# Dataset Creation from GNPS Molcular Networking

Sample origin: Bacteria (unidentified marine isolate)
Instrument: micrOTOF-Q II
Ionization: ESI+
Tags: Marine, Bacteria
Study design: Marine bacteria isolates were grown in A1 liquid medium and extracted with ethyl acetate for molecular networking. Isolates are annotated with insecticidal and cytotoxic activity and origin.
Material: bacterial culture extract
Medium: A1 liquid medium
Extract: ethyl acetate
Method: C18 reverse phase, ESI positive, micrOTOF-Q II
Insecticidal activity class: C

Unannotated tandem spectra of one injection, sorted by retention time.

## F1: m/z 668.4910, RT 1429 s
| m/z | rel. int. |
|---|---|
| 307.262 | 999 |
| 371.222 | 411 |
| 633.448 | 409 |
| 668.492 | 381 |
| 308.264 | 343 |
| 634.448 | 217 |
| 372.229 | 92 |
| 651.453 | 79 |
| 95.081 | 74 |
| 325.268 | 72 |
| 439.332 | 62 |
| 635.453 | 56 |
| 263.221 | 53 |
| 327.199 | 51 |
| 109.101 | 51 |
| 652.458 | 42 |
| 133.084 | 34 |
| 351.276 | 32 |
| 309.262 | 29 |
| 633.640 | 29 |
| 265.147 | 27 |
| 96.082 | 26 |
| 365.260 | 26 |
| 123.120 | 25 |
| 457.355 | 24 |
| 623.226 | 24 |
| 97.095 | 24 |
| 375.220 | 22 |

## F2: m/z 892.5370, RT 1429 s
| m/z | rel. int. |
|---|---|
| 877.505 | 999 |
| 878.517 | 450 |
| 437.316 | 435 |
| 495.289 | 414 |
| 469.159 | 371 |
| 99.041 | 342 |
| 550.305 | 342 |
| 105.078 | 328 |
| 106.072 | 314 |
| 359.120 | 314 |
| 383.097 | 314 |
| 292.088 | 307 |
| 579.233 | 307 |
| 815.508 | 307 |
| 301.156 | 300 |
| 318.199 | 300 |
| 481.271 | 300 |
| 313.099 | 293 |
| 846.378 | 293 |
| 373.244 | 285 |
| 438.324 | 278 |
| 567.313 | 278 |
| 271.064 | 271 |
| 385.171 | 264 |
| 387.190 | 264 |
| 395.102 | 264 |
| 450.161 | 264 |
| 240.232 | 250 |

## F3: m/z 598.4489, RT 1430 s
| m/z | rel. int. |
|---|---|
| 598.443 | 999 |
| 581.428 | 454 |
| 390.174 | 131 |
| 364.237 | 129 |
| 311.085 | 128 |
| 109.096 | 115 |
| 311.287 | 111 |
| 328.225 | 111 |
| 596.324 | 106 |
| 281.238 | 94 |
| 331.280 | 91 |
| 582.403 | 90 |
| 547.300 | 87 |
| 130.035 | 85 |
| 110.082 | 83 |
| 358.166 | 83 |
| 386.181 | 82 |
| 356.229 | 80 |
| 136.117 | 79 |
| 353.200 | 79 |
| 370.076 | 79 |
| 332.231 | 77 |
| 97.104 | 74 |
| 285.244 | 74 |
| 307.243 | 74 |
| 334.208 | 74 |
| 584.441 | 74 |
| 157.117 | 73 |

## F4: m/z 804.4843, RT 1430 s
| m/z | rel. int. |
|---|---|
| 788.459 | 999 |
| 804.494 | 899 |
| 105.066 | 608 |
| 121.053 | 450 |
| 449.274 | 386 |
| 380.256 | 377 |
| 327.152 | 354 |
| 492.339 | 340 |
| 499.307 | 336 |
| 106.075 | 327 |
| 373.204 | 300 |
| 423.268 | 295 |
| 487.304 | 259 |
| 451.304 | 250 |
| 375.208 | 245 |
| 467.264 | 236 |
| 789.451 | 232 |
| 569.351 | 227 |
| 338.233 | 223 |
| 286.200 | 218 |
| 375.288 | 218 |
| 356.284 | 213 |
| 517.320 | 209 |
| 390.171 | 200 |
| 421.196 | 195 |
| 436.305 | 195 |
| 452.142 | 195 |
| 312.135 | 191 |

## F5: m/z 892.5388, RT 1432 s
| m/z | rel. int. |
|---|---|
| 105.069 | 999 |
| 292.057 | 289 |
| 310.033 | 235 |
| 120.082 | 227 |
| 133.078 | 223 |
| 313.253 | 223 |
| 425.308 | 223 |
| 551.475 | 219 |
| 542.156 | 186 |
| 464.323 | 182 |
| 444.303 | 173 |
| 392.204 | 169 |
| 395.341 | 169 |
| 555.262 | 165 |
| 450.263 | 161 |
| 515.273 | 161 |
| 623.208 | 161 |
| 309.198 | 157 |
| 385.156 | 157 |
| 491.178 | 157 |
| 493.349 | 153 |
| 599.231 | 153 |
| 436.196 | 145 |
| 442.100 | 145 |
| 544.243 | 145 |
| 876.553 | 145 |
| 434.243 | 140 |
| 549.286 | 140 |

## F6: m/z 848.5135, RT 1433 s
| m/z | rel. int. |
|---|---|
| 105.071 | 999 |
| 832.500 | 509 |
| 848.515 | 471 |
| 355.068 | 350 |
| 507.338 | 332 |
| 445.107 | 320 |
| 492.366 | 302 |
| 699.380 | 275 |
| 510.340 | 260 |
| 375.216 | 241 |
| 372.338 | 219 |
| 359.009 | 215 |
| 831.451 | 215 |
| 165.093 | 207 |
| 452.294 | 207 |
| 586.346 | 207 |
| 418.240 | 204 |
| 164.075 | 192 |
| 480.123 | 192 |
| 123.112 | 189 |
| 413.314 | 189 |
| 731.866 | 189 |
| 798.650 | 189 |
| 131.092 | 185 |
| 465.319 | 181 |
| 478.248 | 181 |
| 315.044 | 177 |
| 495.288 | 177 |

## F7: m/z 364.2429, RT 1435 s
| m/z | rel. int. |
|---|---|
| 364.244 | 999 |
| 349.291 | 15 |
| 346.220 | 9 |
| 362.153 | 9 |
| 308.224 | 9 |
| 166.076 | 9 |
| 347.243 | 8 |
| 107.029 | 8 |
| 106.061 | 7 |
| 104.040 | 6 |
| 299.123 | 6 |
| 293.180 | 6 |
| 338.190 | 6 |
| 278.230 | 5 |
| 284.255 | 5 |
| 90.995 | 5 |
| 280.150 | 5 |
| 362.357 | 5 |

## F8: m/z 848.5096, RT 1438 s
| m/z | rel. int. |
|---|---|
| 105.067 | 999 |
| 832.476 | 235 |
| 833.481 | 165 |
| 133.087 | 140 |
| 359.019 | 133 |
| 355.060 | 127 |
| 355.248 | 126 |
| 510.374 | 101 |
| 831.484 | 93 |
| 281.052 | 72 |
| 372.099 | 72 |
| 373.273 | 65 |
| 283.084 | 62 |
| 509.342 | 61 |
| 388.236 | 58 |
| 457.488 | 58 |
| 521.086 | 58 |
| 454.450 | 57 |
| 512.271 | 57 |
| 827.683 | 57 |
| 491.275 | 55 |
| 602.302 | 55 |
| 89.054 | 53 |
| 285.041 | 51 |
| 387.229 | 51 |
| 337.162 | 50 |
| 340.237 | 50 |
| 452.323 | 50 |

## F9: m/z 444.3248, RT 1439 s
| m/z | rel. int. |
|---|---|
| 315.178 | 999 |
| 427.303 | 294 |
| 316.182 | 156 |
| 277.214 | 123 |
| 121.063 | 110 |
| 428.305 | 70 |
| 133.085 | 70 |
| 321.241 | 31 |
| 317.182 | 24 |
| 271.154 | 24 |
| 118.075 | 23 |
| 278.215 | 22 |
| 103.050 | 20 |

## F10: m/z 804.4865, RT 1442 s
| m/z | rel. int. |
|---|---|
| 105.067 | 999 |
| 804.486 | 717 |
| 788.459 | 343 |
| 787.445 | 258 |
| 683.405 | 183 |
| 789.481 | 130 |
| 373.216 | 89 |
| 684.409 | 80 |
| 106.078 | 52 |
| 313.183 | 47 |
| 269.149 | 41 |
| 550.314 | 39 |
| 103.061 | 38 |
| 417.252 | 38 |
| 356.266 | 35 |
| 684.024 | 35 |
| 89.058 | 33 |
| 754.396 | 33 |
| 407.029 | 32 |
| 316.106 | 31 |
| 388.226 | 30 |
| 393.221 | 30 |
| 426.315 | 30 |
| 510.401 | 29 |
| 519.179 | 29 |
| 107.065 | 28 |
| 398.250 | 28 |
| 405.237 | 28 |

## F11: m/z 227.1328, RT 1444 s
| m/z | rel. int. |
|---|---|
| 121.062 | 999 |
| 108.085 | 518 |
| 93.063 | 509 |
| 125.063 | 400 |
| 106.075 | 390 |
| 103.056 | 354 |
| 96.946 | 336 |
| 128.929 | 173 |
| 91.034 | 145 |
| 104.897 | 109 |

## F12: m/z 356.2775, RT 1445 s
| m/z | rel. int. |
|---|---|
| 121.062 | 999 |
| 103.052 | 338 |
| 133.086 | 180 |
| 165.087 | 163 |
| 93.065 | 145 |
| 91.050 | 134 |
| 227.127 | 127 |
| 122.067 | 110 |
| 104.054 | 62 |
| 118.071 | 46 |
| 277.209 | 46 |
| 89.056 | 37 |
| 339.253 | 36 |
| 139.066 | 32 |
| 278.217 | 31 |
| 95.047 | 29 |
| 228.139 | 25 |
| 105.072 | 25 |
| 119.071 | 24 |
| 92.051 | 21 |
| 94.070 | 21 |
| 317.212 | 20 |

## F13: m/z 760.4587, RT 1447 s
| m/z | rel. int. |
|---|---|
| 760.455 | 999 |
| 105.068 | 595 |
| 743.430 | 418 |
| 744.433 | 219 |
| 639.366 | 137 |
| 106.069 | 87 |
| 133.085 | 70 |
| 373.210 | 69 |
| 121.058 | 53 |
| 131.084 | 47 |
| 640.363 | 45 |
| 361.250 | 44 |
| 745.437 | 43 |
| 147.081 | 39 |
| 746.449 | 33 |
| 343.113 | 29 |
| 417.261 | 28 |
| 401.225 | 27 |
| 595.348 | 26 |
| 445.253 | 25 |
| 758.562 | 24 |
| 641.406 | 24 |
| 269.155 | 24 |
| 405.176 | 23 |
| 357.221 | 23 |
| 122.062 | 22 |
| 398.252 | 22 |
| 377.167 | 22 |

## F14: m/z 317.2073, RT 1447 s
| m/z | rel. int. |
|---|---|
| 317.204 | 999 |
| 301.201 | 90 |
| 284.102 | 70 |
| 300.077 | 55 |
| 138.038 | 54 |
| 120.087 | 52 |
| 302.783 | 49 |
| 102.079 | 48 |
| 271.206 | 47 |
| 91.051 | 45 |
| 297.290 | 42 |
| 105.060 | 41 |
| 137.053 | 40 |
| 127.052 | 39 |
| 122.061 | 38 |
| 132.054 | 38 |
| 107.076 | 37 |
| 106.066 | 36 |
| 273.019 | 36 |
| 262.138 | 35 |
| 151.100 | 34 |
| 298.231 | 33 |
| 304.036 | 31 |
| 209.125 | 28 |
| 303.108 | 24 |
| 165.908 | 23 |
| 300.251 | 20 |
| 299.238 | 19 |

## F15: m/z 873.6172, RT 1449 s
| m/z | rel. int. |
|---|---|
| 857.584 | 999 |
| 858.599 | 861 |
| 413.286 | 585 |
| 337.253 | 545 |
| 412.277 | 450 |
| 338.258 | 429 |
| 859.596 | 345 |
| 370.252 | 320 |
| 320.251 | 316 |
| 840.573 | 301 |
| 319.240 | 272 |
| 271.152 | 185 |
| 339.260 | 178 |
| 414.290 | 174 |
| 318.194 | 167 |
| 368.185 | 164 |
| 383.364 | 164 |
| 470.349 | 164 |
| 354.055 | 156 |
| 239.192 | 153 |
| 364.280 | 149 |
| 427.258 | 149 |
| 261.093 | 145 |
| 342.272 | 145 |
| 445.271 | 145 |
| 255.163 | 142 |
| 449.303 | 142 |
| 135.111 | 138 |

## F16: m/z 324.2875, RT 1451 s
| m/z | rel. int. |
|---|---|
| 264.267 | 999 |
| 322.266 | 601 |
| 96.075 | 453 |
| 265.269 | 218 |
| 109.093 | 184 |
| 281.159 | 175 |
| 306.264 | 148 |
| 291.224 | 139 |
| 105.068 | 128 |
| 145.102 | 128 |
| 279.183 | 126 |
| 97.068 | 121 |
| 282.157 | 110 |
| 307.278 | 94 |
| 133.077 | 92 |
| 280.312 | 92 |
| 307.089 | 88 |
| 262.247 | 85 |
| 225.143 | 83 |
| 104.045 | 81 |
| 265.176 | 74 |
| 286.058 | 74 |
| 66.984 | 63 |
| 263.243 | 63 |
| 123.069 | 56 |
| 263.088 | 54 |
| 281.784 | 45 |
| 320.708 | 43 |

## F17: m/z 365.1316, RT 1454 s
| m/z | rel. int. |
|---|---|
| 365.133 | 999 |
| 350.193 | 35 |
| 120.100 | 26 |
| 137.018 | 25 |
| 272.005 | 23 |
| 293.187 | 22 |
| 107.080 | 21 |
| 130.057 | 21 |
| 322.271 | 21 |
| 335.236 | 20 |
| 125.018 | 20 |
| 105.073 | 19 |
| 258.171 | 19 |
| 113.090 | 17 |
| 329.291 | 17 |
| 318.109 | 16 |
| 329.200 | 16 |
| 351.275 | 16 |
| 363.204 | 16 |
| 295.229 | 15 |
| 176.052 | 14 |
| 264.164 | 14 |
| 96.976 | 13 |
| 139.026 | 12 |
| 204.926 | 11 |
| 121.154 | 11 |
| 278.784 | 9 |
| 323.102 | 9 |

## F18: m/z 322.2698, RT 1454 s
| m/z | rel. int. |
|---|---|
| 322.268 | 999 |
| 279.192 | 102 |
| 264.271 | 58 |
| 292.121 | 50 |
| 129.068 | 42 |
| 96.043 | 40 |
| 305.256 | 39 |
| 128.054 | 37 |
| 107.082 | 35 |
| 95.090 | 33 |
| 280.202 | 32 |
| 307.253 | 31 |
| 305.970 | 31 |
| 287.152 | 30 |
| 261.218 | 29 |
| 320.186 | 28 |
| 166.085 | 27 |
| 275.247 | 25 |
| 262.256 | 24 |
| 252.171 | 22 |
| 303.173 | 20 |
| 279.038 | 7 |
| 305.735 | 6 |

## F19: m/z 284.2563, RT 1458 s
| m/z | rel. int. |
|---|---|
| 95.081 | 999 |
| 96.076 | 611 |
| 224.237 | 577 |
| 112.087 | 354 |
| 282.276 | 350 |
| 98.976 | 337 |
| 109.093 | 240 |
| 267.251 | 228 |
| 140.083 | 190 |
| 103.047 | 181 |
| 110.127 | 181 |
| 144.055 | 177 |
| 124.114 | 173 |
| 107.074 | 160 |
| 97.093 | 152 |
| 269.139 | 152 |
| 119.944 | 122 |
| 233.193 | 110 |
| 251.000 | 97 |
| 269.035 | 84 |
| 155.145 | 76 |
| 225.037 | 67 |
| 268.264 | 63 |
| 129.017 | 55 |
| 98.917 | 51 |
| 70.963 | 34 |

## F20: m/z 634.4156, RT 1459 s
| m/z | rel. int. |
|---|---|
| 321.144 | 999 |
| 485.292 | 612 |
| 299.240 | 513 |
| 553.295 | 507 |
| 421.235 | 492 |
| 616.413 | 492 |
| 631.386 | 478 |
| 369.204 | 471 |
| 374.783 | 464 |
| 337.243 | 450 |
| 632.457 | 450 |
| 364.263 | 443 |
| 265.161 | 436 |
| 562.829 | 422 |
| 274.199 | 401 |
| 338.103 | 401 |
| 370.266 | 401 |
| 429.272 | 401 |
| 601.357 | 394 |
| 125.092 | 380 |
| 112.989 | 366 |
| 319.084 | 366 |
| 349.290 | 359 |
| 470.322 | 359 |
| 379.143 | 352 |
| 308.719 | 345 |
| 322.275 | 345 |
| 351.286 | 345 |

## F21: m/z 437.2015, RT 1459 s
| m/z | rel. int. |
|---|---|
| 107.086 | 999 |
| 389.160 | 786 |
| 279.218 | 718 |
| 259.080 | 606 |
| 324.080 | 595 |
| 408.146 | 595 |
| 353.269 | 584 |
| 138.084 | 572 |
| 319.224 | 572 |
| 337.169 | 561 |
| 135.044 | 539 |
| 336.154 | 539 |
| 187.037 | 516 |
| 432.147 | 516 |
| 278.265 | 494 |
| 98.982 | 483 |
| 127.070 | 483 |
| 265.062 | 483 |
| 365.238 | 483 |
| 376.274 | 483 |
| 294.185 | 471 |
| 155.056 | 460 |
| 419.024 | 449 |
| 419.235 | 438 |
| 92.051 | 426 |
| 283.138 | 426 |
| 285.218 | 426 |
| 359.267 | 426 |

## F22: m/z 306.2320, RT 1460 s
| m/z | rel. int. |
|---|---|
| 289.208 | 999 |
| 271.198 | 883 |
| 105.080 | 487 |
| 99.073 | 463 |
| 121.101 | 438 |
| 91.067 | 396 |
| 254.188 | 355 |
| 96.078 | 347 |
| 291.072 | 339 |
| 304.219 | 330 |
| 116.057 | 305 |
| 169.157 | 305 |
| 110.044 | 289 |
| 167.098 | 289 |
| 290.132 | 281 |
| 115.047 | 264 |
| 207.964 | 256 |
| 126.136 | 248 |
| 274.100 | 206 |
| 253.187 | 198 |
| 259.092 | 140 |
| 270.011 | 107 |
| 274.879 | 107 |

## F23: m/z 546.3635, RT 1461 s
| m/z | rel. int. |
|---|---|
| 130.040 | 999 |
| 398.252 | 813 |
| 483.336 | 685 |
| 546.356 | 668 |
| 383.269 | 642 |
| 271.154 | 621 |
| 121.065 | 475 |
| 298.201 | 411 |
| 544.383 | 394 |
| 484.342 | 350 |
| 399.267 | 347 |
| 363.242 | 328 |
| 320.241 | 305 |
| 364.256 | 262 |
| 384.277 | 227 |
| 279.145 | 210 |
| 272.154 | 208 |
| 528.296 | 184 |
| 353.212 | 175 |
| 543.374 | 170 |
| 131.068 | 165 |
| 294.136 | 161 |
| 318.247 | 158 |
| 295.141 | 154 |
| 335.274 | 154 |
| 263.157 | 149 |
| 289.195 | 149 |
| 511.332 | 149 |

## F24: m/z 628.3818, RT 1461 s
| m/z | rel. int. |
|---|---|
| 507.295 | 999 |
| 105.068 | 898 |
| 611.350 | 595 |
| 628.381 | 463 |
| 373.214 | 317 |
| 508.294 | 306 |
| 612.350 | 239 |
| 403.229 | 175 |
| 343.128 | 117 |
| 133.081 | 97 |
| 106.081 | 88 |
| 613.364 | 84 |
| 329.185 | 82 |
| 525.300 | 76 |
| 405.226 | 70 |
| 309.189 | 69 |
| 300.290 | 67 |
| 282.273 | 62 |
| 509.294 | 62 |
| 104.072 | 60 |
| 463.280 | 58 |
| 322.280 | 57 |
| 415.237 | 57 |
| 343.237 | 53 |
| 417.257 | 53 |
| 324.251 | 51 |
| 419.241 | 51 |
| 301.066 | 50 |

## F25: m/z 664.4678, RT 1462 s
| m/z | rel. int. |
|---|---|
| 664.461 | 999 |
| 647.434 | 685 |
| 366.230 | 350 |
| 648.439 | 139 |
| 365.224 | 132 |
| 367.234 | 121 |
| 321.238 | 120 |
| 277.216 | 97 |
| 535.307 | 92 |
| 649.461 | 58 |
| 421.235 | 49 |
| 264.164 | 47 |
| 343.135 | 45 |
| 278.219 | 42 |
| 282.267 | 40 |
| 397.234 | 40 |
| 133.086 | 38 |
| 333.165 | 38 |
| 322.253 | 38 |
| 309.195 | 36 |
| 368.246 | 35 |
| 283.274 | 34 |
| 310.179 | 33 |
| 357.233 | 33 |
| 91.045 | 32 |
| 265.167 | 32 |
| 379.173 | 31 |
| 323.270 | 31 |

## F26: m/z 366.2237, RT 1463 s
| m/z | rel. int. |
|---|---|
| 366.223 | 999 |
| 264.151 | 111 |
| 311.169 | 94 |
| 335.230 | 77 |
| 105.068 | 73 |
| 293.203 | 64 |
| 349.315 | 53 |
| 110.060 | 36 |
| 306.228 | 36 |
| 364.262 | 35 |
| 111.037 | 30 |
| 128.076 | 30 |
| 364.388 | 29 |
| 271.840 | 28 |
| 103.050 | 26 |
| 305.254 | 26 |
| 296.128 | 24 |
| 324.310 | 24 |
| 109.100 | 23 |
| 113.035 | 23 |
| 282.160 | 23 |
| 349.151 | 23 |
| 279.192 | 22 |
| 333.241 | 22 |
| 310.188 | 21 |
| 271.211 | 21 |
| 102.130 | 20 |
| 247.176 | 20 |

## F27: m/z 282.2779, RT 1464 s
| m/z | rel. int. |
|---|---|
| 282.278 | 999 |
| 98.979 | 164 |
| 97.090 | 148 |
| 95.078 | 115 |
| 240.268 | 72 |
| 241.274 | 65 |
| 128.105 | 56 |
| 237.861 | 46 |
| 114.128 | 45 |
| 105.069 | 39 |
| 91.050 | 31 |
| 95.014 | 31 |
| 107.085 | 29 |
| 137.154 | 28 |
| 266.249 | 22 |
| 98.902 | 20 |
| 113.084 | 8 |

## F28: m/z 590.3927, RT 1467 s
| m/z | rel. int. |
|---|---|
| 322.266 | 999 |
| 291.221 | 518 |
| 105.068 | 494 |
| 282.272 | 454 |
| 307.226 | 451 |
| 335.254 | 437 |
| 300.281 | 410 |
| 323.284 | 353 |
| 309.175 | 320 |
| 113.051 | 313 |
| 290.220 | 313 |
| 133.080 | 272 |
| 119.080 | 256 |
| 344.129 | 256 |
| 369.203 | 252 |
| 391.184 | 212 |
| 266.139 | 205 |
| 383.227 | 205 |
| 125.060 | 202 |
| 375.286 | 198 |
| 275.220 | 188 |
| 352.214 | 185 |
| 293.291 | 178 |
| 304.292 | 178 |
| 319.237 | 175 |
| 281.158 | 172 |
| 513.332 | 172 |
| 289.208 | 168 |

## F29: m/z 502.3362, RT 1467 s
| m/z | rel. int. |
|---|---|
| 319.229 | 999 |
| 320.226 | 243 |
| 121.063 | 229 |
| 275.199 | 222 |
| 131.063 | 197 |
| 500.336 | 195 |
| 363.236 | 190 |
| 105.031 | 178 |
| 276.191 | 174 |
| 95.077 | 148 |
| 278.273 | 146 |
| 359.188 | 138 |
| 486.274 | 127 |
| 449.294 | 123 |
| 105.085 | 121 |
| 362.238 | 121 |
| 283.148 | 118 |
| 251.111 | 116 |
| 291.215 | 114 |
| 120.083 | 108 |
| 349.208 | 104 |
| 484.396 | 104 |
| 272.254 | 102 |
| 454.241 | 100 |
| 322.166 | 99 |
| 91.048 | 95 |
| 126.051 | 95 |
| 443.346 | 95 |

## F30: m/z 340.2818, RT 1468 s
| m/z | rel. int. |
|---|---|
| 340.278 | 999 |
| 109.097 | 674 |
| 321.273 | 542 |
| 296.297 | 426 |
| 299.162 | 426 |
| 325.003 | 395 |
| 267.182 | 387 |
| 296.076 | 372 |
| 258.186 | 364 |
| 313.182 | 349 |
| 127.108 | 341 |
| 307.245 | 325 |
| 119.083 | 318 |
| 92.056 | 310 |
| 100.065 | 310 |
| 91.043 | 294 |
| 292.145 | 294 |
| 270.096 | 287 |
| 111.034 | 279 |
| 265.277 | 271 |
| 269.245 | 271 |
| 305.192 | 271 |
| 325.302 | 263 |
| 263.214 | 256 |
| 280.307 | 256 |
| 269.147 | 248 |
| 279.213 | 248 |
| 324.282 | 248 |

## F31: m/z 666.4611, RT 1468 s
| m/z | rel. int. |
|---|---|
| 664.463 | 999 |
| 647.427 | 888 |
| 648.440 | 769 |
| 321.239 | 341 |
| 666.468 | 295 |
| 535.301 | 246 |
| 366.220 | 221 |
| 282.272 | 216 |
| 133.083 | 184 |
| 353.203 | 181 |
| 664.277 | 172 |
| 649.432 | 163 |
| 333.139 | 147 |
| 337.123 | 136 |
| 322.268 | 135 |
| 365.252 | 127 |
| 97.097 | 123 |
| 111.111 | 120 |
| 309.191 | 117 |
| 598.403 | 114 |
| 663.260 | 111 |
| 385.222 | 110 |
| 310.201 | 108 |
| 469.395 | 108 |
| 397.229 | 105 |
| 652.413 | 105 |
| 293.210 | 104 |
| 653.404 | 104 |

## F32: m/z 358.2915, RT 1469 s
| m/z | rel. int. |
|---|---|
| 340.277 | 999 |
| 341.281 | 362 |
| 95.083 | 240 |
| 265.239 | 169 |
| 112.081 | 144 |
| 356.274 | 110 |
| 93.069 | 105 |
| 93.994 | 101 |
| 105.071 | 101 |
| 323.256 | 91 |
| 92.052 | 89 |
| 341.134 | 83 |
| 90.049 | 81 |
| 111.041 | 78 |
| 297.157 | 77 |
| 338.251 | 71 |
| 267.261 | 68 |
| 311.212 | 68 |
| 321.230 | 66 |
| 277.216 | 64 |
| 346.080 | 64 |
| 116.098 | 58 |
| 121.061 | 58 |
| 127.088 | 56 |
| 280.171 | 55 |
| 340.056 | 55 |
| 104.056 | 54 |
| 96.086 | 52 |

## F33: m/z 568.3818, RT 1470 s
| m/z | rel. int. |
|---|---|
| 291.235 | 999 |
| 270.029 | 854 |
| 309.194 | 854 |
| 339.268 | 820 |
| 283.176 | 655 |
| 265.160 | 642 |
| 282.276 | 589 |
| 353.205 | 549 |
| 273.217 | 522 |
| 328.191 | 483 |
| 319.247 | 457 |
| 292.239 | 450 |
| 343.123 | 423 |
| 105.074 | 397 |
| 133.074 | 397 |
| 91.050 | 384 |
| 309.059 | 384 |
| 548.309 | 384 |
| 489.346 | 364 |
| 423.294 | 357 |
| 299.172 | 351 |
| 485.271 | 351 |
| 130.034 | 344 |
| 263.237 | 344 |
| 287.215 | 337 |
| 371.220 | 331 |
| 446.245 | 324 |
| 484.258 | 324 |

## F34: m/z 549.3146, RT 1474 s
| m/z | rel. int. |
|---|---|
| 444.275 | 999 |
| 357.248 | 661 |
| 398.261 | 586 |
| 426.267 | 431 |
| 114.035 | 330 |
| 291.229 | 326 |
| 292.235 | 310 |
| 116.015 | 260 |
| 98.986 | 258 |
| 130.042 | 235 |
| 358.250 | 218 |
| 549.312 | 210 |
| 121.066 | 193 |
| 289.237 | 183 |
| 416.289 | 183 |
| 391.148 | 180 |
| 320.214 | 173 |
| 415.266 | 170 |
| 105.082 | 163 |
| 391.355 | 143 |
| 352.184 | 140 |
| 445.287 | 140 |
| 359.229 | 138 |
| 273.232 | 135 |
| 106.065 | 133 |
| 309.182 | 130 |
| 334.234 | 130 |
| 401.279 | 130 |

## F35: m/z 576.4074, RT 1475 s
| m/z | rel. int. |
|---|---|
| 559.380 | 999 |
| 576.401 | 793 |
| 447.252 | 407 |
| 560.388 | 353 |
| 277.213 | 335 |
| 321.235 | 163 |
| 278.221 | 134 |
| 478.412 | 113 |
| 121.069 | 99 |
| 515.340 | 99 |
| 574.416 | 89 |
| 347.189 | 77 |
| 275.188 | 76 |
| 448.258 | 76 |
| 291.216 | 75 |
| 130.036 | 73 |
| 359.213 | 73 |
| 403.265 | 66 |
| 471.325 | 62 |
| 122.054 | 59 |
| 513.282 | 59 |
| 336.109 | 56 |
| 367.790 | 55 |
| 559.833 | 54 |
| 279.205 | 51 |
| 350.088 | 51 |
| 449.262 | 49 |
| 503.301 | 48 |

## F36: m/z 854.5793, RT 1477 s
| m/z | rel. int. |
|---|---|
| 558.348 | 999 |
| 499.268 | 443 |
| 837.532 | 326 |
| 343.109 | 304 |
| 839.582 | 248 |
| 292.240 | 243 |
| 656.339 | 226 |
| 373.238 | 217 |
| 297.170 | 213 |
| 537.341 | 209 |
| 838.565 | 204 |
| 333.180 | 195 |
| 535.357 | 195 |
| 483.374 | 191 |
| 537.199 | 191 |
| 583.064 | 187 |
| 291.217 | 182 |
| 356.070 | 182 |
| 109.102 | 178 |
| 359.181 | 178 |
| 559.308 | 178 |
| 608.308 | 178 |
| 400.235 | 174 |
| 427.358 | 174 |
| 654.390 | 169 |
| 689.488 | 169 |
| 303.098 | 165 |
| 336.262 | 165 |

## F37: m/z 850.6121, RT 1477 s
| m/z | rel. int. |
|---|---|
| 850.619 | 999 |
| 555.240 | 464 |
| 834.569 | 412 |
| 553.242 | 408 |
| 833.572 | 333 |
| 270.026 | 298 |
| 501.358 | 267 |
| 664.282 | 232 |
| 431.442 | 219 |
| 824.425 | 219 |
| 461.997 | 215 |
| 297.072 | 210 |
| 835.531 | 210 |
| 303.006 | 193 |
| 115.053 | 188 |
| 287.054 | 188 |
| 439.176 | 188 |
| 809.037 | 188 |
| 132.075 | 184 |
| 543.268 | 184 |
| 310.252 | 180 |
| 410.316 | 180 |
| 409.239 | 175 |
| 479.211 | 175 |
| 486.344 | 175 |
| 775.147 | 171 |
| 441.292 | 166 |
| 302.103 | 162 |

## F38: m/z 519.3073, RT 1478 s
| m/z | rel. int. |
|---|---|
| 288.081 | 999 |
| 130.047 | 881 |
| 270.075 | 680 |
| 112.034 | 642 |
| 114.034 | 460 |
| 102.002 | 394 |
| 517.365 | 325 |
| 116.019 | 291 |
| 404.127 | 287 |
| 219.040 | 242 |
| 103.027 | 235 |
| 444.282 | 227 |
| 289.099 | 225 |
| 331.132 | 208 |
| 144.012 | 201 |
| 344.086 | 178 |
| 384.252 | 173 |
| 386.124 | 171 |
| 271.077 | 169 |
| 458.421 | 139 |
| 504.355 | 126 |
| 177.096 | 118 |
| 312.116 | 116 |
| 101.053 | 111 |
| 277.161 | 111 |
| 356.269 | 111 |
| 393.242 | 111 |
| 187.066 | 109 |

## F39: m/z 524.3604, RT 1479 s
| m/z | rel. int. |
|---|---|
| 291.226 | 999 |
| 121.064 | 253 |
| 292.229 | 246 |
| 133.081 | 208 |
| 458.428 | 204 |
| 522.287 | 200 |
| 335.268 | 178 |
| 93.065 | 162 |
| 309.197 | 154 |
| 105.063 | 140 |
| 353.213 | 136 |
| 327.214 | 132 |
| 89.056 | 125 |
| 490.024 | 119 |
| 283.199 | 108 |
| 371.232 | 107 |
| 397.245 | 107 |
| 474.291 | 105 |
| 91.037 | 97 |
| 367.162 | 97 |
| 416.267 | 97 |
| 140.077 | 95 |
| 359.210 | 94 |
| 410.179 | 94 |
| 501.955 | 92 |
| 286.156 | 90 |
| 290.233 | 90 |
| 338.256 | 88 |

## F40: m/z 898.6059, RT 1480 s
| m/z | rel. int. |
|---|---|
| 299.251 | 999 |
| 289.213 | 941 |
| 154.074 | 903 |
| 429.191 | 826 |
| 377.117 | 807 |
| 544.297 | 788 |
| 274.175 | 749 |
| 602.377 | 730 |
| 462.340 | 711 |
| 883.797 | 711 |
| 883.574 | 692 |
| 283.169 | 653 |
| 509.499 | 653 |
| 510.328 | 634 |
| 515.437 | 634 |
| 398.344 | 615 |
| 343.238 | 596 |
| 721.442 | 596 |
| 629.268 | 577 |
| 435.307 | 557 |
| 411.340 | 538 |
| 457.328 | 519 |
| 465.351 | 519 |
| 528.320 | 519 |
| 884.662 | 519 |
| 291.892 | 500 |
| 375.141 | 500 |
| 647.149 | 500 |

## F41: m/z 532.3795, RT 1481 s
| m/z | rel. int. |
|---|---|
| 515.357 | 999 |
| 403.231 | 948 |
| 435.362 | 591 |
| 277.213 | 536 |
| 516.366 | 333 |
| 321.241 | 277 |
| 404.301 | 242 |
| 133.082 | 211 |
| 530.302 | 190 |
| 107.080 | 157 |
| 359.224 | 128 |
| 405.264 | 127 |
| 289.156 | 115 |
| 278.198 | 111 |
| 316.193 | 105 |
| 427.290 | 97 |
| 310.213 | 96 |
| 529.301 | 96 |
| 436.365 | 95 |
| 323.210 | 86 |
| 329.297 | 86 |
| 98.991 | 85 |
| 283.162 | 78 |
| 119.088 | 77 |
| 303.256 | 77 |
| 499.409 | 77 |
| 108.981 | 73 |
| 115.049 | 72 |

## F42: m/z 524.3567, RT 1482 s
| m/z | rel. int. |
|---|---|
| 291.226 | 999 |
| 121.061 | 370 |
| 133.084 | 363 |
| 317.249 | 165 |
| 103.052 | 148 |
| 91.050 | 145 |
| 105.076 | 136 |
| 309.189 | 135 |
| 131.070 | 118 |
| 279.154 | 111 |
| 273.218 | 109 |
| 315.178 | 103 |
| 503.307 | 103 |
| 297.168 | 99 |
| 335.242 | 99 |
| 353.219 | 99 |
| 459.277 | 91 |
| 351.309 | 88 |
| 110.059 | 82 |
| 117.086 | 82 |
| 106.067 | 81 |
| 441.268 | 80 |
| 292.223 | 77 |
| 385.222 | 76 |
| 395.276 | 74 |
| 285.097 | 72 |
| 459.423 | 68 |
| 289.249 | 67 |

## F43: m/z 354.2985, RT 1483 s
| m/z | rel. int. |
|---|---|
| 279.272 | 999 |
| 109.099 | 614 |
| 91.056 | 593 |
| 115.075 | 562 |
| 308.290 | 552 |
| 319.208 | 541 |
| 337.217 | 520 |
| 262.257 | 510 |
| 309.291 | 500 |
| 92.051 | 468 |
| 277.212 | 468 |
| 204.762 | 458 |
| 112.069 | 447 |
| 133.090 | 437 |
| 261.246 | 427 |
| 317.223 | 416 |
| 267.140 | 406 |
| 300.187 | 395 |
| 292.154 | 375 |
| 188.918 | 364 |
| 311.327 | 364 |
| 255.128 | 354 |
| 121.097 | 333 |
| 336.222 | 302 |
| 298.126 | 291 |
| 316.239 | 260 |
| 132.933 | 219 |
| 352.340 | 219 |

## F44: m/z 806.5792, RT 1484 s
| m/z | rel. int. |
|---|---|
| 806.574 | 999 |
| 790.553 | 365 |
| 791.531 | 305 |
| 291.227 | 281 |
| 343.128 | 236 |
| 793.531 | 230 |
| 354.301 | 200 |
| 789.560 | 193 |
| 355.275 | 176 |
| 373.311 | 165 |
| 372.306 | 155 |
| 745.511 | 144 |
| 361.269 | 133 |
| 293.224 | 118 |
| 661.884 | 105 |
| 751.582 | 103 |
| 510.598 | 99 |
| 508.377 | 97 |
| 772.521 | 97 |
| 510.083 | 92 |
| 379.006 | 90 |
| 483.194 | 90 |
| 338.046 | 88 |
| 484.337 | 88 |
| 335.307 | 86 |
| 404.260 | 86 |
| 419.233 | 86 |
| 493.330 | 86 |

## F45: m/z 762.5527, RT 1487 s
| m/z | rel. int. |
|---|---|
| 762.553 | 999 |
| 745.523 | 210 |
| 749.499 | 136 |
| 746.531 | 121 |
| 747.523 | 40 |
| 133.088 | 35 |
| 309.188 | 35 |
| 287.258 | 34 |
| 335.247 | 34 |
| 441.254 | 33 |
| 402.255 | 32 |
| 147.085 | 31 |
| 760.545 | 31 |
| 353.213 | 29 |
| 465.331 | 28 |
| 759.552 | 25 |
| 273.171 | 25 |
| 750.495 | 24 |
| 405.276 | 24 |
| 368.693 | 22 |
| 760.358 | 21 |
| 526.400 | 20 |
| 397.251 | 20 |
| 749.744 | 19 |
| 507.363 | 19 |
| 119.060 | 18 |
| 454.246 | 18 |
| 712.886 | 17 |

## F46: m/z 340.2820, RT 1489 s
| m/z | rel. int. |
|---|---|
| 95.078 | 999 |
| 299.158 | 714 |
| 285.186 | 631 |
| 105.026 | 618 |
| 268.182 | 595 |
| 91.046 | 535 |
| 119.081 | 512 |
| 107.041 | 500 |
| 289.197 | 464 |
| 279.184 | 428 |
| 265.249 | 404 |
| 269.205 | 404 |
| 323.209 | 392 |
| 338.273 | 392 |
| 296.304 | 381 |
| 116.056 | 357 |
| 266.249 | 345 |
| 322.316 | 321 |
| 283.228 | 274 |
| 286.053 | 155 |
| 310.103 | 143 |
| 279.298 | 131 |
| 281.164 | 131 |
| 286.209 | 131 |
| 311.855 | 107 |
| 96.969 | 95 |
| 121.123 | 95 |
| 276.188 | 83 |

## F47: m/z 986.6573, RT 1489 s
| m/z | rel. int. |
|---|---|
| 986.653 | 999 |
| 343.123 | 116 |
| 380.282 | 103 |
| 121.067 | 97 |
| 133.084 | 84 |
| 291.254 | 81 |
| 663.244 | 77 |
| 292.219 | 58 |
| 969.659 | 57 |
| 732.280 | 55 |
| 970.645 | 54 |
| 399.367 | 50 |
| 613.223 | 50 |
| 971.726 | 49 |
| 589.592 | 47 |
| 690.306 | 45 |
| 955.489 | 45 |
| 892.665 | 44 |
| 984.552 | 44 |
| 285.121 | 43 |
| 370.197 | 43 |
| 796.393 | 43 |
| 675.337 | 41 |
| 689.304 | 41 |
| 298.202 | 40 |
| 404.313 | 40 |
| 653.348 | 40 |
| 674.367 | 40 |

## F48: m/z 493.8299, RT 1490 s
| m/z | rel. int. |
|---|---|
| 130.038 | 999 |
| 147.078 | 225 |
| 293.185 | 198 |
| 133.093 | 190 |
| 291.235 | 190 |
| 109.110 | 157 |
| 299.159 | 146 |
| 105.066 | 144 |
| 450.297 | 141 |
| 459.345 | 141 |
| 289.148 | 133 |
| 281.128 | 130 |
| 407.204 | 130 |
| 441.316 | 130 |
| 270.192 | 127 |
| 409.187 | 125 |
| 134.048 | 119 |
| 278.133 | 114 |
| 452.266 | 114 |
| 131.025 | 111 |
| 292.228 | 111 |
| 335.204 | 111 |
| 336.123 | 111 |
| 476.265 | 111 |
| 461.371 | 108 |
| 478.210 | 108 |
| 98.058 | 103 |
| 117.067 | 103 |

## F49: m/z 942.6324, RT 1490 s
| m/z | rel. int. |
|---|---|
| 343.131 | 999 |
| 629.289 | 348 |
| 927.597 | 312 |
| 590.358 | 308 |
| 291.234 | 303 |
| 107.090 | 285 |
| 487.320 | 268 |
| 354.291 | 241 |
| 163.108 | 223 |
| 359.292 | 223 |
| 470.221 | 223 |
| 247.216 | 205 |
| 292.226 | 205 |
| 466.124 | 205 |
| 647.274 | 205 |
| 929.710 | 205 |
| 480.735 | 196 |
| 544.302 | 196 |
| 643.261 | 196 |
| 119.048 | 192 |
| 630.721 | 192 |
| 315.090 | 187 |
| 523.404 | 187 |
| 652.355 | 187 |
| 741.379 | 183 |
| 689.480 | 178 |
| 421.138 | 174 |
| 641.278 | 174 |

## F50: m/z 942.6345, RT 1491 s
| m/z | rel. int. |
|---|---|
| 927.607 | 999 |
| 629.303 | 949 |
| 926.576 | 666 |
| 343.131 | 658 |
| 292.230 | 641 |
| 359.103 | 566 |
| 117.086 | 558 |
| 345.137 | 558 |
| 291.229 | 549 |
| 442.293 | 549 |
| 646.256 | 533 |
| 97.056 | 400 |
| 384.163 | 400 |
| 926.390 | 391 |
| 527.084 | 383 |
| 309.178 | 366 |
| 340.292 | 366 |
| 349.350 | 366 |
| 355.254 | 358 |
| 389.164 | 358 |
| 433.293 | 358 |
| 630.325 | 358 |
| 814.083 | 358 |
| 120.041 | 350 |
| 423.338 | 350 |
| 498.213 | 350 |
| 575.377 | 350 |
| 643.583 | 350 |

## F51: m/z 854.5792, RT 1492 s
| m/z | rel. int. |
|---|---|
| 838.564 | 999 |
| 292.230 | 326 |
| 291.240 | 319 |
| 559.310 | 277 |
| 423.382 | 256 |
| 485.274 | 235 |
| 486.294 | 196 |
| 839.508 | 186 |
| 263.035 | 179 |
| 380.289 | 172 |
| 445.275 | 172 |
| 470.237 | 172 |
| 503.441 | 172 |
| 344.216 | 165 |
| 372.334 | 158 |
| 105.061 | 154 |
| 343.184 | 154 |
| 337.177 | 151 |
| 541.233 | 151 |
| 324.315 | 140 |
| 572.248 | 140 |
| 724.423 | 140 |
| 533.244 | 137 |
| 795.360 | 137 |
| 293.213 | 133 |
| 469.313 | 133 |
| 345.126 | 130 |
| 488.290 | 130 |
